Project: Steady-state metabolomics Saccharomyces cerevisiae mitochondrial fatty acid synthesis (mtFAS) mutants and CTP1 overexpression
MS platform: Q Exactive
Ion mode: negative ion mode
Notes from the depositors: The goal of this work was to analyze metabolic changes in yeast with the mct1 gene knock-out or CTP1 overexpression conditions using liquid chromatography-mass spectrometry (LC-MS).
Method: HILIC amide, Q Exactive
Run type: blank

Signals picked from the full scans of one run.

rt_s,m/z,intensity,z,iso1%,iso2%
560,108.021,1.0e6,-,-,-
560,99.020,9.1e5,-,-,-
560,82.041,9.1e5,-,-,-
560,177.078,9.0e5,-,-,-
560,97.041,8.7e5,-,-,-
560,101.000,1.3e6,-,-,-
560,136.892,3.9e6,-,-,-
560,98.025,1.8e6,-,-,-
560,135.895,1.4e6,-,-,-
560,158.939,1.2e6,-,-,-
560,96.009,1.0e6,-,-,-
560,135.971,9.2e5,-,-,-
561,85.004,3.4e6,-,-,-
561,111.020,1.1e6,-,-,-
561,123.020,9.9e5,-,-,-
561,137.036,9.7e5,-,-,-
561,110.036,9.2e5,-,-,-
562,91.030,3.6e6,-,-,-
563,194.906,1.9e6,-,-,-
563,109.041,4.1e6,-,-,-
563,130.041,3.6e6,-,-,-
563,132.057,3.5e6,-,-,-
563,91.030,3.3e6,-,-,-
563,83.025,2.7e6,-,-,-
563,120.057,2.6e6,-,-,-
563,145.052,2.0e6,-,-,-
563,171.068,2.0e6,-,-,-
563,148.052,1.9e6,-,-,-
563,131.037,1.8e6,-,-,-
563,157.052,1.8e6,-,-,-
563,118.041,1.7e6,-,-,-
563,105.046,1.7e6,-,-,-
563,124.052,1.5e6,-,-,-
563,136.052,1.4e6,-,-,-
563,121.052,1.2e6,-,-,-
563,116.026,1.2e6,-,-,-
563,123.057,9.9e5,-,-,-
563,119.025,9.1e5,-,-,-
563,89.015,8.6e5,-,-,-
564,98.025,1.3e6,-,-,-
565,83.025,4.0e6,-,-,-
565,134.036,3.6e6,-,-,-
565,171.068,3.4e6,-,-,-
565,131.037,3.3e6,1,6,-
565,148.052,3.3e6,1,7,-
565,157.052,3.3e6,-,-,-
565,145.052,3.1e6,-,-,-
565,107.037,3.0e6,-,-,-
565,118.041,3.0e6,1,8,-
565,105.046,2.9e6,-,-,-
565,122.036,2.7e6,-,-,-
565,90.010,2.6e6,-,-,-
565,124.052,2.4e6,-,-,-
565,159.068,2.4e6,-,-,-
565,144.057,2.2e6,-,-,-
565,136.052,2.2e6,-,-,-
565,116.026,2.1e6,1,8,10
565,163.063,2.0e6,-,-,-
565,121.052,2.0e6,-,-,-
565,92.026,1.9e6,-,-,-
565,107.045,1.8e6,1,12,-
565,133.052,1.7e6,-,-,-
565,107.025,1.7e6,-,-,-
565,175.063,1.7e6,-,-,-
565,123.057,1.7e6,-,-,-
565,121.041,1.6e6,-,-,-
565,89.015,1.6e6,-,-,-
565,119.025,1.6e6,-,-,-
565,150.067,1.6e6,-,-,-
565,160.052,1.6e6,-,-,-
565,162.068,1.6e6,-,-,-
565,147.068,1.5e6,-,-,-
565,95.025,1.5e6,-,-,-
565,82.030,1.4e6,-,-,-
565,133.041,1.4e6,-,-,-
565,146.036,1.4e6,1,8,-
565,146.073,1.4e6,-,-,-
565,187.063,1.3e6,-,-,-
565,156.057,1.3e6,-,-,-
565,173.047,1.3e6,-,-,-
565,120.021,1.3e6,-,-,-
565,137.036,1.2e6,-,-,-
565,189.078,1.2e6,-,-,-
565,161.047,1.2e6,-,-,-
565,173.083,1.1e6,-,-,-
565,142.041,1.1e6,-,-,-
565,110.036,1.1e6,-,-,-
565,186.079,1.1e6,-,-,-
565,164.047,1.1e6,-,-,-
565,149.047,1.1e6,-,-,-
565,198.079,1.1e6,-,-,-
565,183.068,1.1e6,-,-,-
565,172.063,1.0e6,-,-,-
565,177.078,9.9e5,-,-,-
565,123.020,9.8e5,-,-,-
565,115.031,9.7e5,-,-,-
565,125.036,9.6e5,-,-,-
565,185.083,9.4e5,-,-,-
565,135.057,9.1e5,-,-,-
565,108.021,9.1e5,-,-,-
565,111.020,9.0e5,-,-,-
565,150.031,8.9e5,-,-,-
565,210.079,8.9e5,-,-,-
565,194.906,2.7e6,-,-,-
566,83.025,4.3e6,-,-,-
566,134.036,3.3e6,-,-,-
566,145.052,3.2e6,-,-,-
566,148.052,3.1e6,1,8,-
566,107.037,3.1e6,-,-,-
566,118.041,2.7e6,-,-,-
566,122.036,2.7e6,-,-,-
566,105.046,2.6e6,1,6,58
566,124.052,2.3e6,-,-,-
566,136.052,2.1e6,1,7,-
566,163.063,1.9e6,1,9,-
566,92.026,1.8e6,-,-,-
566,133.052,1.8e6,1,8,-
566,123.057,1.6e6,-,-,-
566,150.068,1.6e6,1,9,-
566,121.041,1.6e6,-,-,-
566,82.030,1.5e6,-,-,-
566,146.036,1.5e6,-,-,-
566,162.068,1.5e6,1,8,12
566,147.068,1.5e6,-,-,-
566,119.025,1.5e6,-,-,-
566,149.047,9.9e5,-,-,-
566,82.041,9.4e5,-,-,-
566,107.025,1.9e6,1,6,-
566,95.025,1.6e6,-,-,-
566,98.025,1.5e6,-,-,-
566,120.021,1.3e6,-,-,-
566,137.036,1.2e6,-,-,-
566,108.021,1.1e6,-,-,-
566,164.047,1.1e6,-,-,-
566,111.020,1.1e6,-,-,-
566,125.036,1.1e6,-,-,-
566,110.036,1.0e6,-,-,-
566,150.031,9.5e5,-,-,-
567,90.010,2.6e6,1,5,-
567,123.020,9.4e5,-,-,-
567,120.057,4.2e6,-,-,-
567,171.068,3.2e6,-,-,-
567,131.037,3.0e6,1,7,4
567,157.052,3.0e6,-,-,-
567,159.068,2.1e6,1,9,-
567,144.057,2.0e6,1,8,-
567,121.052,1.9e6,1,5,-
567,116.026,1.9e6,-,-,-
567,175.063,1.6e6,-,-,-
567,89.015,1.4e6,-,-,-
567,160.052,1.4e6,-,-,-
567,146.073,1.4e6,1,9,-
567,133.041,1.3e6,1,10,-
567,187.063,1.3e6,1,10,-
567,189.078,1.3e6,1,8,-
567,156.057,1.3e6,-,-,-
567,173.047,1.2e6,-,-,-
567,198.079,1.2e6,1,16,-
567,161.047,1.1e6,-,-,-
567,173.083,1.1e6,-,-,-
567,183.068,1.1e6,1,11,-
567,142.041,1.0e6,-,-,-
567,186.079,1.0e6,-,-,-
567,172.063,1.0e6,-,-,-
567,185.083,9.2e5,-,-,-
567,115.031,9.2e5,-,-,-
567,210.079,9.1e5,-,-,-
567,177.078,9.0e5,-,-,-
568,82.030,1.5e6,-,-,-
568,99.020,9.2e5,-,-,-
569,93.010,2.7e6,-,-,-
570,137.036,9.2e5,-,-,-
570,93.010,2.6e6,-,-,-
570,146.036,1.3e6,-,-,-
570,173.047,1.0e6,-,-,-
570,124.015,9.9e5,-,-,-
570,147.031,8.6e5,-,-,-
571,98.025,1.6e6,-,-,-
571,107.025,1.5e6,-,-,-
571,82.030,1.1e6,-,-,-
571,111.020,9.9e5,-,-,-
571,125.036,1.0e6,-,-,-
571,85.005,1.8e6,1,3,-
571,95.917,1.2e6,-,-,-
573,83.025,4.3e6,1,3,-
573,131.037,4.2e6,1,7,-
573,145.052,4.2e6,1,7,12
573,157.052,4.0e6,1,10,5
573,134.036,3.9e6,-,-,-
573,148.052,3.7e6,-,-,-
573,118.041,3.6e6,-,-,-
573,105.046,3.6e6,1,7,61
573,93.010,3.4e6,-,-,-
573,90.010,3.1e6,1,4,8
573,85.004,3.0e6,-,-,-
573,159.068,2.8e6,1,10,4
573,144.057,2.8e6,-,-,-
573,124.052,2.7e6,-,-,-
573,136.052,2.6e6,-,-,-
573,122.036,2.6e6,-,-,-
573,121.052,2.4e6,-,-,-
573,116.026,2.4e6,-,-,-
573,133.052,2.3e6,1,7,-
573,163.063,2.2e6,1,10,9
573,147.068,2.1e6,1,7,13
573,123.057,2.0e6,-,-,-
573,92.026,2.0e6,1,5,26
573,150.067,2.0e6,1,9,-
573,146.073,2.0e6,-,-,-
573,89.015,2.0e6,-,-,-
573,162.068,1.9e6,-,-,-
573,175.063,1.8e6,-,-,-
573,121.041,1.8e6,-,-,-
573,160.052,1.8e6,1,11,-
573,133.041,1.8e6,1,8,-
573,107.025,1.8e6,-,-,-
573,156.057,1.7e6,-,-,-
573,119.025,1.6e6,-,-,-
573,146.036,1.6e6,-,-,-
573,82.030,1.6e6,-,-,-
573,173.047,1.5e6,-,-,-
573,187.063,1.5e6,-,-,-
573,198.079,1.4e6,-,-,-
573,189.078,1.4e6,1,10,-
573,186.079,1.4e6,-,-,-
573,173.083,1.4e6,-,-,-
573,183.068,1.3e6,-,-,-
573,142.041,1.3e6,1,9,-
573,185.083,1.3e6,-,-,-
573,120.021,1.3e6,-,-,-
573,161.047,1.2e6,-,-,-
573,172.063,1.2e6,-,-,-
573,115.030,1.2e6,-,-,-
573,110.036,1.1e6,-,-,-
573,177.078,1.1e6,-,-,-
573,210.079,1.1e6,-,-,-
573,149.047,1.0e6,-,-,-
573,169.052,9.8e5,-,-,-
573,201.078,9.4e5,-,-,-
573,184.063,9.3e5,-,-,-
573,155.037,9.2e5,-,-,-
573,174.067,9.1e5,-,-,-
573,202.074,9.0e5,-,-,-
573,138.068,8.7e5,-,-,-
573,107.037,3.0e6,-,-,-
573,136.892,2.7e6,-,-,-
573,95.025,1.5e6,-,-,-
573,98.025,1.3e6,-,-,-
573,137.036,9.4e5,-,-,-
573,111.020,9.3e5,-,-,-
573,108.021,9.0e5,-,-,-
573,125.036,8.8e5,-,-,-
574,194.906,1.2e6,-,-,-
574,135.895,1.1e6,-,-,-
575,160.052,1.7e6,-,-,-
575,82.030,1.2e6,-,-,-
575,155.037,1.0e6,-,-,-
575,143.037,9.7e5,-,-,-
575,158.036,9.2e5,-,-,-
576,131.037,4.1e6,-,-,-
576,171.068,4.0e6,-,-,-
576,90.010,3.5e6,1,5,6
576,116.026,2.6e6,-,-,-
576,136.052,2.2e6,-,-,-
576,163.063,1.9e6,-,-,-
576,146.036,1.7e6,1,8,-
576,120.021,1.4e6,-,-,-
576,164.047,1.0e6,-,-,-
576,159.031,9.8e5,-,-,-
576,147.031,9.7e5,-,-,-
576,83.025,3.9e6,1,3,-
576,157.052,3.7e6,-,-,-
576,134.036,3.7e6,1,6,4
576,145.052,3.6e6,-,-,-
576,148.052,3.4e6,-,-,-
576,93.010,3.3e6,-,-,-
576,118.041,3.1e6,-,-,-
576,105.046,3.1e6,-,-,-
576,107.037,3.0e6,1,4,-
576,122.036,2.8e6,1,7,8
576,144.057,2.5e6,1,8,-
576,124.052,2.3e6,-,-,-
576,121.052,2.1e6,-,-,-
576,92.026,2.0e6,-,-,-
576,133.041,1.9e6,-,-,-
576,107.025,1.9e6,1,5,-
576,133.052,1.8e6,-,-,-
576,121.041,1.7e6,1,7,11
576,150.067,1.7e6,-,-,-
576,119.025,1.7e6,-,-,-
576,95.025,1.7e6,-,-,-
576,175.063,1.6e6,-,-,-
576,160.052,1.5e6,-,-,-
576,123.057,1.4e6,-,-,-
576,82.030,1.4e6,-,-,-
576,173.047,1.4e6,1,8,-
576,142.041,1.4e6,-,-,-
576,111.020,1.1e6,-,-,-
576,110.036,1.1e6,-,-,-
576,137.036,1.1e6,-,-,-
576,125.036,1.1e6,-,-,-
576,149.047,1.0e6,-,-,-
576,123.020,9.8e5,-,-,-
576,108.021,9.2e5,-,-,-
576,150.031,8.9e5,-,-,-
577,136.892,2.9e6,-,-,-
577,98.025,1.6e6,-,-,-
577,96.009,9.3e5,-,-,-
579,83.025,2.2e6,-,-,-
579,82.030,9.6e5,-,-,-
579,117.929,8.8e5,-,-,-
579,93.010,2.6e6,-,-,-
579,107.037,1.9e6,-,-,-
579,101.000,1.3e6,-,-,-
579,194.906,2.5e6,-,-,-
580,171.068,3.6e6,1,10,-
580,144.057,2.3e6,1,10,10
580,175.063,1.6e6,-,-,-
580,156.057,1.6e6,1,8,20
580,198.079,1.4e6,1,8,9
580,183.068,1.4e6,-,-,-
580,189.078,1.2e6,-,-,-
580,210.079,9.9e5,-,-,-
580,109.041,4.0e6,-,-,-
580,91.030,3.3e6,-,-,-
580,83.025,2.7e6,-,-,-
580,95.917,8.6e5,-,-,-
581,136.052,2.3e6,-,-,-
581,121.041,1.7e6,1,7,-
581,107.045,1.7e6,-,-,-
581,123.057,1.6e6,-,-,-
581,82.030,1.6e6,-,-,-
581,110.036,1.1e6,-,-,-
581,82.041,8.9e5,-,-,-
581,120.057,3.9e6,1,9,3
581,148.052,3.2e6,-,-,-
581,107.037,3.1e6,-,-,-
581,145.052,3.0e6,-,-,-
581,93.010,2.7e6,-,-,-
581,105.046,2.6e6,-,-,-
581,118.041,2.5e6,-,-,-
581,121.052,1.8e6,1,7,-
581,163.063,1.8e6,-,-,-
581,133.052,1.7e6,-,-,-
581,150.067,1.6e6,-,-,-
581,162.068,1.4e6,-,-,-
581,146.036,1.4e6,-,-,-
581,142.041,1.1e6,-,-,-
582,85.004,2.9e6,1,3,8
582,98.025,1.9e6,-,-,-
582,111.020,1.3e6,-,-,-
582,123.020,1.1e6,-,-,-
582,96.009,1.0e6,-,-,-
582,97.041,8.7e5,-,-,-
585,136.892,2.5e6,-,-,-
585,194.906,1.3e6,-,-,-
585,135.895,9.3e5,-,-,-
586,107.037,4.2e6,1,4,-
586,148.052,4.2e6,1,10,-
586,124.052,4.0e6,1,6,-
586,118.041,3.8e6,1,7,4
586,171.068,3.8e6,1,11,-
586,122.036,3.7e6,1,5,-
586,105.046,3.6e6,1,9,78
586,131.037,3.6e6,1,6,-
586,157.052,3.4e6,1,7,-
586,92.026,3.0e6,-,-,-
586,136.052,2.9e6,-,-,-
586,159.068,2.8e6,1,9,-
586,90.010,2.8e6,-,-,-
586,150.067,2.6e6,1,6,-
586,107.025,2.6e6,1,4,-
586,123.057,2.4e6,-,-,-
586,133.052,2.2e6,-,-,-
586,144.057,2.2e6,-,-,-
586,82.030,2.2e6,-,-,-
586,163.063,2.1e6,1,10,-
586,95.025,2.1e6,-,-,-
586,121.041,2.1e6,-,-,-
586,175.063,2.0e6,-,-,-
586,121.052,2.0e6,-,-,-
586,147.068,1.9e6,-,-,-
586,162.068,1.8e6,1,10,12
586,146.073,1.6e6,-,-,-
586,110.036,1.6e6,-,-,-
586,160.052,1.6e6,-,-,-
586,89.015,1.6e6,1,6,-
586,119.025,1.5e6,-,-,-
586,146.036,1.5e6,-,-,-
586,120.021,1.4e6,-,-,-
586,186.079,1.4e6,-,-,-
586,82.041,1.4e6,-,-,-
586,173.083,1.3e6,1,7,-
586,161.047,1.3e6,-,-,-
586,189.078,1.3e6,-,-,-
586,187.063,1.2e6,1,15,-
586,173.047,1.2e6,-,-,-
586,108.021,1.2e6,-,-,-
586,125.036,1.2e6,-,-,-
586,156.057,1.1e6,-,-,-
